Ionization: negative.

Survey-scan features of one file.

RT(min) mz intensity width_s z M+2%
0.32 94.981 1.7e6 8 - -
0.39 94.981 1.6e6 5 - -
0.42 94.981 1.7e6 5 - -
1.17 94.981 1.6e6 9 1 -
1.43 885.557 2.0e6 11 1 -
1.45 788.552 9.8e5 12 1 14
1.47 654.306 8.6e5 8 1 5
1.48 766.548 8.1e5 32 1 20
1.55 283.265 1.0e6 23 1 -
1.55 820.577 1.8e6 45 1 14
1.55 846.595 1.2e6 45 1 -
1.55 818.561 7.3e5 33 1 -
1.58 792.546 1.1e6 32 1 19
1.61 255.233 1.7e6 21 1 1
1.61 374.246 1.5e6 21 1 3
1.73 157.124 7.2e5 52 - -
1.81 192.049 1.1e6 47 1 -
1.81 333.092 1.1e6 46 1 2
2.31 421.080 1.0e6 29 1 3
2.54 483.117 1.2e7 50 1 5
2.54 482.121 2.9e6 50 - -
2.54 83.014 7.4e5 5 - -
2.67 83.014 3.8e6 17 - -
2.77 451.091 4.0e6 37 1 3
2.77 450.095 9.7e5 37 - -
2.77 467.086 7.2e5 29 - -
2.85 129.020 4.1e6 8 - -
2.90 83.014 4.1e6 6 1 -
2.93 423.096 4.0e6 23 1 4
2.93 205.036 1.4e6 35 1 -
2.93 422.100 9.8e5 24 - -
2.98 114.936 1.1e6 8 - -
3.03 130.931 1.9e6 26 1 -
3.03 259.046 1.0e6 17 1 -
3.08 132.930 8.5e5 15 - -
3.15 83.014 2.9e6 15 - -
3.20 135.030 2.2e6 9 - -
3.23 145.015 3.4e6 6 - -
3.23 89.025 3.0e6 14 - -
3.25 71.014 1.0e6 47 - -
3.30 379.070 7.2e5 27 - -
3.33 145.014 7.0e6 8 - -
3.33 203.020 3.2e6 21 1 -
3.33 94.981 2.0e6 177 - -
3.33 103.004 7.7e5 17 1 -
3.35 115.004 1.0e6 41 1 -
3.43 83.014 2.4e6 9 - -
3.45 161.009 1.4e6 8 - -
3.50 129.020 1.2e7 33 - -
3.50 347.027 1.8e6 63 1 -
3.58 83.014 2.5e6 9 - -
3.58 111.009 2.5e6 89 - -
3.58 161.009 1.2e6 6 - -
3.66 145.014 5.3e6 8 - -
3.66 130.023 7.0e5 45 - -
3.76 75.009 2.2e6 5 - -
3.81 103.004 4.0e6 6 - -
3.83 245.031 7.1e5 23 - -
3.86 129.020 1.2e7 32 1 -
3.86 85.030 1.3e6 90 - -
3.91 75.009 1.2e7 7 - -
3.93 103.004 8.9e6 7 - -
3.96 469.102 1.1e7 42 1 -
3.96 451.091 3.1e6 45 1 -
3.96 178.051 1.7e6 33 1 -
3.96 135.030 1.0e6 4 - -
3.98 75.009 1.6e7 15 - -
3.98 134.047 1.5e6 19 1 -
4.03 75.009 2.1e7 6 1 1
4.03 89.025 5.3e6 7 - -
4.03 468.105 2.7e6 42 - -
4.06 103.004 1.3e7 7 1 1
4.06 363.075 5.9e6 39 1 3
4.06 277.021 3.3e6 26 1 -
4.08 75.009 1.8e7 9 - -
4.10 362.079 1.4e6 38 - -
4.13 89.025 1.2e7 7 - -
4.13 135.030 1.5e6 12 - -
4.15 377.054 9.7e5 26 - -
4.18 161.009 3.5e6 10 - -
4.18 149.046 2.9e6 10 - -
4.20 71.014 3.4e6 12 - -
4.23 135.030 1.4e6 6 - -
4.28 75.009 1.5e7 10 - -
4.28 135.030 1.8e6 6 - -
4.28 73.030 9.8e5 15 - -
4.30 101.025 8.3e5 12 - -
4.33 117.019 2.6e7 36 1 1
4.33 89.025 2.1e7 9 - -
4.33 189.004 1.6e7 27 1 1
4.33 221.031 1.3e7 39 1 -
4.33 379.016 8.7e6 22 1 3
4.33 161.009 5.4e6 9 1 -
4.33 149.046 5.0e6 7 - -
4.33 411.043 2.7e6 27 1 3
4.33 99.009 2.5e6 133 - -
4.33 94.981 2.0e6 7 - -
4.33 407.065 9.9e5 21 1 -
4.33 395.048 9.0e5 53 1 5
4.33 287.041 7.0e5 30 - -
4.38 75.009 8.0e6 6 - -
4.38 71.014 4.5e6 10 1 -
4.38 174.099 2.0e6 7 - -
4.38 101.025 1.5e6 4 - -
4.38 218.104 7.4e5 45 - -
4.40 115.004 5.2e6 27 1 -
4.45 71.014 4.4e6 4 - -
4.47 443.069 4.8e6 34 1 4
4.48 89.025 1.9e7 12 - -
4.48 451.055 7.4e6 26 1 4
4.48 421.044 5.8e6 20 1 3
4.48 389.018 3.4e6 30 - -
4.48 174.099 2.7e6 18 - -
4.48 450.058 1.8e6 26 - -
4.48 420.048 1.4e6 25 - -
4.48 437.075 1.1e6 50 - -
4.48 381.032 9.2e5 36 1 -
4.48 388.022 8.2e5 22 - -
4.50 164.072 1.9e6 24 - -
4.50 101.025 1.8e6 16 1 -
4.57 83.014 2.1e6 58 - -
4.60 145.014 3.5e6 7 - -
4.65 89.025 1.3e7 7 - -
4.67 149.046 3.1e6 13 - -
4.67 71.014 3.1e6 13 - -
4.67 130.023 7.8e5 36 - -
4.69 409.081 6.5e6 55 1 -
4.69 408.084 1.6e6 55 - -
4.72 89.025 9.1e6 6 - -
4.72 94.981 2.2e6 34 - -
4.75 101.025 1.1e6 12 - -
4.75 130.023 9.4e5 9 - -
4.82 144.030 7.9e5 6 1 -
4.87 129.020 1.7e7 54 - -
5.07 94.981 2.2e6 24 - -
5.10 390.049 1.4e6 83 1 -
5.10 75.009 1.4e6 42 - -
5.10 130.023 1.1e6 22 - -
5.10 144.030 8.3e5 10 - -
5.15 137.105 2.6e6 16 - -
5.17 130.087 7.0e6 52 1 -
5.25 163.025 3.5e6 15 - -
5.32 130.023 1.1e6 7 - -
5.35 144.030 8.8e5 6 - -
5.42 75.009 1.1e6 12 - -
5.47 144.030 7.6e5 10 - -
5.52 130.023 1.4e6 4 - -
5.57 112.988 1.4e6 9 - -
5.57 101.025 8.9e5 9 - -
5.57 102.020 8.5e5 9 - -
5.60 135.030 1.8e6 61 - -
5.60 130.023 1.6e6 4 - -
5.62 137.105 2.5e6 22 - -
5.62 144.030 7.1e5 34 1 -
5.65 102.020 1.7e6 4 - -
5.65 87.009 8.5e5 9 - -
5.70 392.048 1.4e6 31 - -
5.70 373.023 9.1e5 57 - -
5.72 135.030 2.3e6 4 - -
5.72 101.025 1.3e6 9 - -
5.74 130.023 3.2e6 9 - -
5.77 200.020 8.1e5 41 1 -
5.79 89.025 4.2e6 41 - -
5.79 115.004 1.2e6 7 - -
5.82 221.031 5.4e6 28 - -
5.82 83.014 2.6e6 13 - -
5.82 135.030 2.5e6 9 - -
5.82 87.009 2.2e6 12 - -
5.84 111.009 1.2e7 13 - -
5.87 191.039 9.4e5 29 - -
5.92 413.058 7.3e6 28 1 5
5.92 192.023 4.6e6 46 - -
5.92 390.037 3.2e6 37 - -
5.92 71.014 2.3e6 38 - -
5.92 189.005 2.0e6 35 1 11
5.92 149.046 1.7e6 35 1 -
5.92 381.032 1.0e6 33 - -
5.92 124.988 8.3e5 30 - -
5.92 144.007 7.0e5 70 - -
5.94 347.027 1.6e7 24 1 -
5.94 129.020 6.9e7 37 1 -
5.94 173.009 3.9e7 28 1 1
5.94 142.999 1.9e7 28 1 1
5.94 99.009 1.5e7 18 1 1
5.94 147.030 1.4e7 37 - -
5.94 190.036 1.4e7 29 - -
5.94 111.009 1.3e7 21 1 -
5.94 112.988 1.1e7 31 - -
5.94 145.014 9.2e6 30 - -
5.94 85.030 7.4e6 28 1 -
5.94 102.020 5.9e6 25 1 -
5.94 364.053 4.3e6 22 1 -
5.94 83.014 2.8e6 7 - -
5.94 101.025 2.1e6 24 - -
5.94 130.015 1.0e6 101 - -
5.94 216.015 9.6e5 30 - -
5.96 599.021 7.2e5 4 - -
5.97 115.004 1.4e6 24 - -
5.97 226.997 1.3e6 31 1 -
6.01 419.069 8.2e5 24 - -
